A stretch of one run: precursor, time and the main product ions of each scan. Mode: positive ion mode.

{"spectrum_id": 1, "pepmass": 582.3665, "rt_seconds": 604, "mzs": [81.030, 100.083, 105.004, 105.073, 169.080, 195.971, 263.955, 295.896, 331.948, 399.925, 514.967, 525.840, 579.160, 579.418, 579.885, 580.062, 580.400, 582.368], "intensities": [23.4, 11.2, 12.6, 10.8, 10.8, 28.6, 32.0, 10.8, 10.8, 17.5, 15.3, 11.2, 10.4, 14.5, 22.7, 10.4, 11.2, 100.0]}

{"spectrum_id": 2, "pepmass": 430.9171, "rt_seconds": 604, "mzs": [80.950, 90.977, 135.010, 158.111, 158.966, 169.039, 175.955, 216.002, 226.951, 230.995, 294.946, 295.104, 349.143, 363.281, 365.129, 428.309, 429.282, 429.406], "intensities": [7.6, 28.6, 9.1, 9.4, 27.1, 8.2, 8.2, 8.2, 100.0, 9.1, 14.9, 17.6, 10.3, 7.9, 8.5, 42.6, 52.0, 8.2]}

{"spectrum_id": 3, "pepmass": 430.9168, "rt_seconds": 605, "mzs": [90.961, 90.980, 158.965, 162.997, 165.091, 191.026, 195.976, 226.953, 227.951, 233.022, 244.965, 276.991, 295.900, 362.929, 428.306, 429.232, 429.291, 429.318], "intensities": [7.1, 16.7, 34.3, 5.5, 6.5, 8.0, 5.5, 100.0, 7.6, 5.5, 6.3, 6.7, 6.1, 8.2, 11.6, 10.0, 25.1, 27.1]}

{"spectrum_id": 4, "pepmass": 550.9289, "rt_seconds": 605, "mzs": [139.111, 142.814, 147.015, 195.094, 226.115, 227.960, 237.032, 264.270, 278.288, 282.292, 298.348, 302.718, 311.999, 316.099, 337.087, 358.980, 398.213, 534.520], "intensities": [24.6, 24.6, 26.2, 23.8, 21.5, 23.8, 24.6, 100.0, 23.8, 24.6, 63.8, 23.1, 25.4, 25.4, 33.1, 25.4, 22.3, 49.2]}

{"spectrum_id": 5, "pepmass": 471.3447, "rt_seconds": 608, "mzs": [133.985, 148.028, 158.969, 233.021, 256.908, 257.099, 258.209, 259.002, 283.176, 291.743, 299.766, 329.191, 334.835, 337.107, 427.277, 469.234, 469.285, 469.397], "intensities": [23.7, 30.5, 28.0, 25.4, 23.7, 22.0, 35.6, 28.8, 22.0, 29.6, 21.2, 22.9, 22.0, 100.0, 27.1, 43.2, 47.4, 33.9]}

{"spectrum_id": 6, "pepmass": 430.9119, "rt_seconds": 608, "mzs": [90.952, 90.979, 152.964, 158.964, 158.995, 199.141, 226.952, 227.952, 235.138, 249.124, 283.911, 285.138, 314.903, 315.966, 362.927, 428.306, 429.280, 429.323], "intensities": [5.3, 9.4, 4.7, 26.5, 5.4, 5.6, 100.0, 9.8, 6.9, 4.7, 6.4, 4.7, 4.7, 4.9, 13.7, 14.8, 33.2, 6.6]}

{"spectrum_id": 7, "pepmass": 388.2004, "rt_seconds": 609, "mzs": [87.978, 121.103, 148.007, 151.034, 168.033, 169.034, 184.890, 190.996, 216.923, 223.017, 231.088, 251.127, 283.148, 319.089, 341.024, 341.196, 386.263, 388.202], "intensities": [25.9, 17.7, 14.3, 14.3, 20.4, 58.5, 37.4, 17.0, 37.4, 17.7, 17.0, 19.0, 15.0, 17.7, 17.0, 44.9, 34.7, 100.0]}

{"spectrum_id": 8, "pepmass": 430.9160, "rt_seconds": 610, "mzs": [90.976, 158.966, 161.019, 165.081, 176.976, 210.090, 226.953, 247.175, 295.100, 299.186, 306.040, 318.834, 362.927, 373.159, 428.248, 428.310, 429.283, 429.315], "intensities": [41.8, 24.9, 7.3, 7.7, 6.1, 6.3, 100.0, 6.8, 6.6, 7.0, 6.1, 6.1, 16.4, 9.2, 14.6, 20.4, 36.9, 42.3]}

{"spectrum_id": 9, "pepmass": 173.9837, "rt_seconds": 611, "mzs": [89.994, 107.061, 131.062, 147.091], "intensities": [70.3, 62.2, 45.9, 100.0]}

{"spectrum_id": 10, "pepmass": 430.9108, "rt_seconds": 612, "mzs": [90.976, 112.110, 132.989, 158.962, 190.900, 226.951, 229.999, 233.029, 239.111, 257.999, 296.192, 296.889, 318.017, 328.296, 428.305, 429.214, 429.282, 429.328], "intensities": [54.2, 9.2, 6.8, 38.2, 7.6, 100.0, 6.8, 11.0, 7.3, 7.1, 7.6, 7.1, 7.1, 7.3, 14.9, 7.1, 73.0, 30.6]}

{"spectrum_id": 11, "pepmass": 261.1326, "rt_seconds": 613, "mzs": [90.976, 120.990, 126.030, 155.973, 158.965, 164.067, 191.076, 191.843, 193.071, 203.063, 204.106, 218.123, 245.071, 261.131], "intensities": [19.0, 2.9, 33.0, 5.1, 6.8, 4.6, 4.3, 2.9, 3.3, 3.4, 3.4, 2.2, 2.4, 100.0]}

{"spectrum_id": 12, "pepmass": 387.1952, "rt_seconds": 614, "mzs": [151.997, 167.087, 169.033, 185.887, 190.023, 191.010, 194.086, 218.921, 234.021, 239.002, 265.111, 273.031, 284.149, 297.214, 341.189, 385.192, 385.253, 387.199], "intensities": [4.8, 6.2, 10.4, 8.1, 10.4, 9.4, 5.0, 6.9, 7.7, 5.4, 6.2, 6.7, 5.6, 7.1, 17.7, 17.9, 17.5, 100.0]}

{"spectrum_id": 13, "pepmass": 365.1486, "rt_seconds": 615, "mzs": [90.978, 142.015, 147.015, 158.942, 158.964, 162.980, 200.099, 219.064, 226.954, 227.963, 228.954, 229.150, 231.100, 252.136, 296.159, 320.033, 321.927, 363.175], "intensities": [89.2, 22.5, 21.6, 21.6, 77.5, 18.9, 32.4, 21.6, 100.0, 31.5, 24.3, 24.3, 25.2, 29.7, 21.6, 24.3, 18.0, 38.7]}

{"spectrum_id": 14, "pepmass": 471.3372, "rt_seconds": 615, "mzs": [90.977, 147.013, 215.994, 233.024, 234.025, 246.149, 248.968, 264.163, 295.901, 305.993, 337.121, 339.170, 409.288, 426.220, 469.209, 469.263, 469.325, 471.332], "intensities": [5.7, 9.3, 6.2, 5.7, 5.7, 6.9, 5.5, 5.7, 12.6, 7.6, 10.0, 8.4, 7.6, 7.2, 7.2, 11.5, 15.0, 100.0]}

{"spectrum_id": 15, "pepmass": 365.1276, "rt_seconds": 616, "mzs": [80.946, 90.976, 99.047, 105.002, 135.046, 147.015, 151.033, 158.969, 163.001, 226.953, 227.955, 230.994, 231.065, 293.125, 297.129, 363.139, 363.175, 363.215], "intensities": [16.8, 100.0, 24.8, 19.0, 26.3, 18.2, 23.3, 97.8, 46.7, 99.2, 31.4, 17.5, 23.3, 17.5, 17.5, 27.7, 24.1, 45.3]}

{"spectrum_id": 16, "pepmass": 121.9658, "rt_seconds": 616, "mzs": [80.053, 103.051, 119.119, 119.136, 121.967], "intensities": [15.1, 11.4, 7.4, 7.4, 100.0]}

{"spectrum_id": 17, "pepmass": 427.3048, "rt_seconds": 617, "mzs": [90.979, 120.989, 138.061, 152.964, 158.966, 169.053, 183.064, 189.051, 190.916, 195.097, 199.088, 203.104, 221.083, 258.888, 349.194, 351.177, 425.210, 427.307], "intensities": [15.2, 5.0, 4.8, 4.5, 10.0, 6.8, 6.3, 7.0, 6.1, 10.6, 4.7, 5.4, 4.8, 6.6, 5.0, 4.7, 13.6, 100.0]}

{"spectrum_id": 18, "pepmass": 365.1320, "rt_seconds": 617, "mzs": [90.979, 130.992, 158.963, 162.994, 197.059, 207.111, 221.158, 225.071, 226.952, 228.957, 243.103, 253.941, 305.173, 305.210, 327.141, 363.164, 363.209, 365.136], "intensities": [19.1, 4.1, 27.3, 4.4, 4.8, 5.9, 5.4, 4.9, 20.6, 4.3, 5.8, 7.6, 5.6, 4.6, 4.9, 8.1, 4.8, 100.0]}

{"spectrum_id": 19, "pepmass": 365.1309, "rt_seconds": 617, "mzs": [90.976, 158.962, 163.004, 187.186, 195.094, 226.952, 227.949, 232.134, 235.958, 238.114, 241.987, 263.182, 304.237, 309.199, 328.224, 363.143, 363.175, 363.212], "intensities": [49.7, 79.9, 28.9, 14.8, 18.8, 100.0, 14.1, 23.5, 14.8, 16.8, 16.8, 17.4, 16.1, 20.8, 16.1, 22.8, 36.9, 29.5]}

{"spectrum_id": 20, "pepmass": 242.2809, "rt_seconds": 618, "mzs": [107.970, 125.979, 147.016, 152.966, 162.080, 172.978, 173.990, 175.021, 175.085], "intensities": [87.3, 36.4, 36.4, 61.8, 49.1, 43.6, 100.0, 30.9, 78.2]}

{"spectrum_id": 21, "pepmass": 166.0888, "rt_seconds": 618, "mzs": [83.060, 124.087, 125.070, 147.089, 148.088], "intensities": [3.8, 100.0, 6.2, 5.0, 6.3]}

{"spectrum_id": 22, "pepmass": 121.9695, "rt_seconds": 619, "mzs": [82.067, 83.062, 103.958], "intensities": [100.0, 100.0, 100.0]}

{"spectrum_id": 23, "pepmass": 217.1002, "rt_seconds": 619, "mzs": [80.947, 90.973, 110.101, 148.006, 148.087, 148.976, 158.034, 158.067, 175.091, 177.057, 199.100], "intensities": [78.4, 100.0, 44.6, 32.3, 24.6, 44.6, 35.4, 41.5, 35.4, 35.4, 50.8]}

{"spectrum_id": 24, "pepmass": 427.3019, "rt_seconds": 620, "mzs": [135.079, 181.087, 209.079, 223.092, 226.952, 239.123, 267.181, 291.100, 291.774, 293.131, 294.022, 311.302, 358.070, 360.180, 364.200, 425.214, 425.290, 427.305], "intensities": [5.9, 4.9, 5.7, 5.1, 18.3, 5.5, 4.9, 5.5, 5.5, 5.7, 6.1, 5.3, 9.3, 5.5, 6.7, 16.1, 5.3, 100.0]}

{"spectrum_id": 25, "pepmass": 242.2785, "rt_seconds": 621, "mzs": [90.970, 123.086, 145.092, 161.079, 173.995, 195.972, 226.085, 240.021, 240.137], "intensities": [58.3, 52.1, 56.3, 54.2, 70.8, 100.0, 41.7, 35.4, 54.2]}

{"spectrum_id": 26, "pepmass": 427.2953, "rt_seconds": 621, "mzs": [90.980, 123.041, 165.056, 177.092, 181.076, 183.066, 193.072, 207.103, 261.112, 301.154, 351.174, 351.324, 371.155, 373.157, 383.257, 424.498, 425.206, 425.285], "intensities": [30.3, 22.1, 18.9, 18.9, 23.0, 27.1, 23.0, 32.0, 19.7, 23.0, 20.5, 21.3, 41.0, 22.1, 26.2, 35.2, 100.0, 24.6]}

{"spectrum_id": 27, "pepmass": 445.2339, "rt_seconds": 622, "mzs": [147.054, 151.072, 153.050, 190.019, 199.098, 226.133, 237.100, 239.100, 256.183, 258.735, 335.127, 365.153, 399.241, 403.200, 418.879, 443.227, 443.340, 445.238], "intensities": [3.9, 4.1, 3.4, 3.2, 3.9, 5.5, 3.8, 3.9, 5.3, 3.7, 3.8, 3.2, 17.1, 3.1, 3.9, 12.2, 45.2, 100.0]}

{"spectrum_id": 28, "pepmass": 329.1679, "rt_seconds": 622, "mzs": [104.990, 123.038, 137.060, 147.088, 149.068, 157.007, 165.114, 168.944, 190.903, 207.117, 207.152, 239.087, 255.117, 283.151, 301.053, 327.180, 327.214, 327.368], "intensities": [62.5, 92.5, 55.0, 45.0, 95.0, 82.5, 40.0, 42.5, 100.0, 92.5, 52.5, 40.0, 75.0, 47.5, 40.0, 47.5, 57.5, 50.0]}

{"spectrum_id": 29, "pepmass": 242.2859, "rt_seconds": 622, "mzs": [85.100, 132.068, 158.966, 165.031, 204.133], "intensities": [56.2, 75.0, 87.5, 59.4, 100.0]}

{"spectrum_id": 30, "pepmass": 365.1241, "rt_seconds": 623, "mzs": [123.046, 137.060, 140.975, 165.997, 179.071, 183.086, 193.040, 194.089, 195.094, 233.104, 235.060, 235.163, 305.219, 309.237, 325.242, 329.174, 363.132, 363.196], "intensities": [53.2, 58.1, 61.3, 40.3, 59.7, 38.7, 40.3, 43.5, 100.0, 29.0, 61.3, 38.7, 40.3, 53.2, 41.9, 32.3, 38.7, 62.9]}

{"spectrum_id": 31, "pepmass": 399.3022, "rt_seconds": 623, "mzs": [104.015, 209.086, 211.092, 213.107, 223.093, 239.097, 269.126, 271.120, 280.000, 323.156, 337.169, 353.232, 377.168, 381.328, 396.971, 397.181, 397.220, 397.293], "intensities": [44.2, 35.8, 42.1, 21.0, 24.2, 32.6, 22.1, 36.8, 25.3, 28.4, 26.3, 61.0, 21.0, 25.3, 21.0, 49.5, 66.3, 100.0]}

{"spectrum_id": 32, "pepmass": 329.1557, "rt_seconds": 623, "mzs": [123.040, 140.046, 149.059, 151.099, 181.044, 181.084, 195.868, 197.826, 198.081, 240.124, 255.126, 260.084, 261.054, 269.178, 283.159, 311.222, 327.180, 329.157], "intensities": [4.3, 4.5, 4.5, 4.7, 5.8, 6.2, 5.6, 6.6, 4.5, 5.8, 13.0, 4.5, 4.5, 4.9, 8.8, 4.3, 7.7, 100.0]}

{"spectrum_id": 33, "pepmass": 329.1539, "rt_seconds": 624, "mzs": [85.027, 90.977, 124.085, 138.063, 139.062, 158.952, 165.117, 179.040, 183.057, 207.125, 218.114, 231.015, 241.118, 254.218, 255.124, 258.226, 327.046, 329.155], "intensities": [6.5, 6.5, 9.2, 4.8, 5.3, 5.9, 9.2, 6.7, 8.4, 13.7, 5.0, 6.3, 5.0, 5.0, 4.6, 5.9, 5.5, 100.0]}

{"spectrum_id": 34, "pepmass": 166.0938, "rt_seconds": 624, "mzs": [107.060, 108.083, 124.063, 124.087, 124.116, 125.081, 148.088, 149.070, 166.097], "intensities": [1.8, 1.7, 2.5, 53.8, 2.1, 6.0, 4.5, 1.9, 100.0]}

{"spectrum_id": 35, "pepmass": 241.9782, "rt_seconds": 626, "mzs": [90.978, 101.060, 108.986, 134.060, 163.082, 168.084, 172.976, 189.773, 195.974, 199.126, 200.098, 215.068, 228.114], "intensities": [69.8, 72.1, 62.8, 55.8, 65.1, 51.2, 39.5, 55.8, 100.0, 65.1, 55.8, 69.8, 53.5]}

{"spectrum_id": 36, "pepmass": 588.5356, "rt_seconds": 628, "mzs": [90.978, 117.092, 169.151, 235.966, 237.108, 317.198, 321.921, 336.172, 352.899, 365.156, 368.954, 397.185, 425.213, 494.914, 565.400, 581.022, 585.293, 588.541], "intensities": [5.6, 4.1, 4.1, 8.7, 7.1, 4.8, 6.1, 3.8, 4.5, 4.9, 8.4, 4.2, 3.7, 5.0, 4.7, 3.7, 5.7, 100.0]}

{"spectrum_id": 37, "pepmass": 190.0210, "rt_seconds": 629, "mzs": [87.951, 87.978, 104.010, 104.972, 105.002, 122.018, 125.073, 146.985, 147.013, 147.096, 148.012, 149.067, 162.081, 172.089, 173.059, 175.087, 188.075, 190.021], "intensities": [7.2, 40.2, 100.0, 6.9, 10.1, 8.9, 8.0, 5.7, 29.9, 10.3, 11.8, 6.6, 6.9, 16.7, 5.2, 7.5, 5.7, 5.5]}

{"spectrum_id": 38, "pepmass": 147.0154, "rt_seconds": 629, "mzs": [103.050, 121.966, 122.966, 123.965, 133.961], "intensities": [3.1, 7.8, 5.9, 100.0, 6.2]}

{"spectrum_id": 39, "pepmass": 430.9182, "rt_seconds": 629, "mzs": [87.976, 90.978, 158.965, 165.090, 226.952, 235.941, 255.063, 262.191, 271.096, 282.068, 303.931, 312.116, 340.191, 428.235, 428.303, 428.463, 429.234, 429.282], "intensities": [6.1, 22.3, 29.0, 5.2, 100.0, 7.4, 5.0, 8.2, 5.2, 5.4, 5.2, 5.8, 6.9, 8.9, 5.4, 6.3, 8.7, 57.4]}

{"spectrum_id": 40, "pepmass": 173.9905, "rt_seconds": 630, "mzs": [107.971, 131.074, 137.104, 149.971], "intensities": [100.0, 77.7, 57.7, 42.2]}

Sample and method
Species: Homo sapiens
Acquired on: impact
Study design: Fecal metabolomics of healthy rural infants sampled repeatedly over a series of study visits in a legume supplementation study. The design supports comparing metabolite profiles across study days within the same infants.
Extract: ethanol-water (9:1)
Material: feces
Method: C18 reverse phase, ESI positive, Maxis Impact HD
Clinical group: healthy
Time: day 18
Study: Malawi Legume Study
